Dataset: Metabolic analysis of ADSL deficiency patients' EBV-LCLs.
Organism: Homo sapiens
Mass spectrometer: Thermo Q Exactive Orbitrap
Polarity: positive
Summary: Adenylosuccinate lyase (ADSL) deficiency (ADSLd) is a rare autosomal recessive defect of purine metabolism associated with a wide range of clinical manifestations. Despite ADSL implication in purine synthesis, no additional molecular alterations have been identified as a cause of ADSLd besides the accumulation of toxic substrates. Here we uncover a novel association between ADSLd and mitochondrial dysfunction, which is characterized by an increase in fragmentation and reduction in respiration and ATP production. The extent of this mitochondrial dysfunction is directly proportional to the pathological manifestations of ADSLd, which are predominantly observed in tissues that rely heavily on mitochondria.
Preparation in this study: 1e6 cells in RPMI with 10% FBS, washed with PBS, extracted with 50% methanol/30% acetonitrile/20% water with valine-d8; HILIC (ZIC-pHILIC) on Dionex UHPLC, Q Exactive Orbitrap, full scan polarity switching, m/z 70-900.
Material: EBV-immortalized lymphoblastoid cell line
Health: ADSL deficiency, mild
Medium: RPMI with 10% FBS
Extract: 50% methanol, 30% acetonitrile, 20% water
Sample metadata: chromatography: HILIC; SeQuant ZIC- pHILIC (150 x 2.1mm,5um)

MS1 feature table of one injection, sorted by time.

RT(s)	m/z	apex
337	217.069	7.1e4
337	158.173	7.1e4
338	168.946	3.5e5
338	109.101	7.5e4
339	284.134	1.2e5
339	520.333	7.5e4
341	111.117	6.1e5
341	252.144	1.3e5
341	101.074	8.7e4
341	168.102	8.4e4
342	98.984	2.9e5
342	134.118	2.7e5
342	101.060	1.6e5
342	130.050	1.2e5
342	358.050	1.1e5
342	103.087	1.0e5
342	187.999	9.8e4
342	113.035	9.0e4
342	172.170	8.0e4
342	74.060	7.2e4
343	204.134	1.4e5
343	570.457	8.3e4
346	173.092	5.6e5
346	158.118	1.6e5
346	280.165	1.5e5
346	139.050	1.5e5
346	246.133	1.2e5
346	101.068	1.0e5
346	142.117	9.4e4
347	276.196	1.9e5
347	144.927	1.8e5
347	212.033	1.2e5
347	170.129	8.0e4
348	483.408	8.8e4
348	184.133	7.3e4
350	212.084	2.4e5
350	199.108	1.1e5
350	149.071	7.7e4
351	125.130	7.8e5
351	174.039	4.2e5
351	111.067	3.6e5
351	244.079	2.2e5
351	111.055	2.1e5
351	88.112	1.7e5
351	101.107	1.5e5
351	261.144	1.3e5
351	115.075	1.2e5
351	149.100	1.1e5
351	546.488	1.0e5
351	229.118	9.7e4
351	190.013	9.5e4
351	84.057	9.2e4
351	202.043	8.4e4
351	211.144	7.6e4
351	116.107	7.6e4
351	181.097	7.2e4
351	179.107	7.1e4
352	152.057	3.0e5
352	98.984	2.9e5
352	212.063	1.6e5
352	191.082	1.5e5
352	158.097	9.5e4
352	212.123	8.8e4
352	168.102	8.1e4
352	123.040	7.7e4
353	212.108	2.1e5
353	225.123	9.7e4
353	365.207	9.4e4
355	203.139	5.4e5
355	72.081	5.3e5
355	126.131	3.8e5
355	126.151	1.4e5
355	183.102	1.2e5
355	228.084	1.1e5
355	182.118	1.0e5
355	237.123	8.4e4
355	147.055	8.0e4
356	170.081	1.5e5
356	190.126	1.2e5
356	215.101	1.1e5
356	118.082	1.0e5
356	316.057	9.3e4
356	220.118	8.3e4
356	444.086	8.0e4
356	242.138	7.4e4
357	212.103	2.2e5
357	264.159	9.9e4
357	314.179	7.9e4
357	178.107	7.6e4
358	210.093	4.6e5
358	456.131	1.4e5
358	412.350	8.7e4
358	367.143	8.5e4
358	140.071	8.4e4
358	120.091	7.1e4
358	166.111	7.1e4
360	184.097	1.5e5
360	786.598	1.2e5
360	761.586	1.2e5
360	252.159	9.7e4
360	226.107	9.6e4
360	318.155	8.7e4
361	126.131	6.2e5
361	126.132	5.8e5
361	188.054	5.7e5
361	126.122	5.3e5
361	126.129	3.2e5
361	381.188	1.6e5
361	212.064	1.4e5
361	166.157	1.1e5
361	312.180	9.6e4
362	126.098	2.6e5
362	126.149	2.3e5
362	126.144	1.7e5
362	220.106	1.5e5
362	210.113	9.9e4
363	212.106	2.7e5
363	276.065	2.4e5
363	212.087	2.3e5
363	337.224	2.2e5
363	760.583	1.9e5
363	317.211	1.9e5
363	356.217	1.6e5
363	126.116	1.3e5
363	251.175	1.2e5
363	196.097	1.2e5
363	106.086	1.1e5
363	204.142	8.4e4
365	72.081	6.7e5
365	127.134	4.8e5
365	130.086	4.1e5
365	452.137	3.8e5
365	159.113	2.9e5
365	198.112	1.8e5
365	240.171	1.4e5
365	438.305	1.2e5
365	394.189	1.2e5
365	154.134	1.1e5
365	366.284	9.7e4
365	330.203	9.6e4
365	208.119	9.4e4
366	103.125	4.8e5
366	139.018	4.3e5
366	454.134	4.0e5
366	79.125	3.4e5
366	508.347	3.4e5
366	306.181	1.9e5
366	288.253	1.2e5
366	166.094	1.1e5
366	172.110	1.0e5
366	218.110	9.4e4
366	302.147	8.4e4
367	170.100	5.4e5
367	191.111	2.7e5
367	228.123	2.4e5
367	206.102	1.9e5
367	215.094	1.5e5
367	140.068	1.2e5
367	145.134	8.3e4
369	126.097	3.1e5
369	126.125	2.3e5
369	126.177	1.8e5
369	143.118	1.0e5
369	296.150	9.5e4
369	131.082	9.5e4
369	211.108	8.8e4
369	212.009	7.8e4
371	126.133	5.1e5
371	70.065	3.6e5
371	228.059	1.5e5
371	151.087	1.0e5
371	194.129	9.3e4
371	520.332	8.0e4
371	111.044	7.5e4
372	224.128	2.4e5
372	168.069	8.7e4
372	225.123	8.2e4
374	116.036	1.7e5
374	101.060	1.5e5
374	229.141	1.2e5
374	172.170	1.0e5
374	262.144	9.5e4
374	250.988	9.2e4
375	170.118	1.4e5
375	172.133	9.4e4
375	155.107	7.8e4
376	194.102	5.2e5
376	181.008	1.1e5
376	395.356	9.1e4
376	224.186	8.0e4
376	174.992	7.8e4
377	203.103	1.7e5
377	185.165	1.3e5
379	129.066	1.9e5
379	141.066	1.2e5
379	180.159	1.1e5
379	243.134	8.5e4
380	130.159	7.5e5
380	349.994	1.4e5
380	244.129	1.4e5
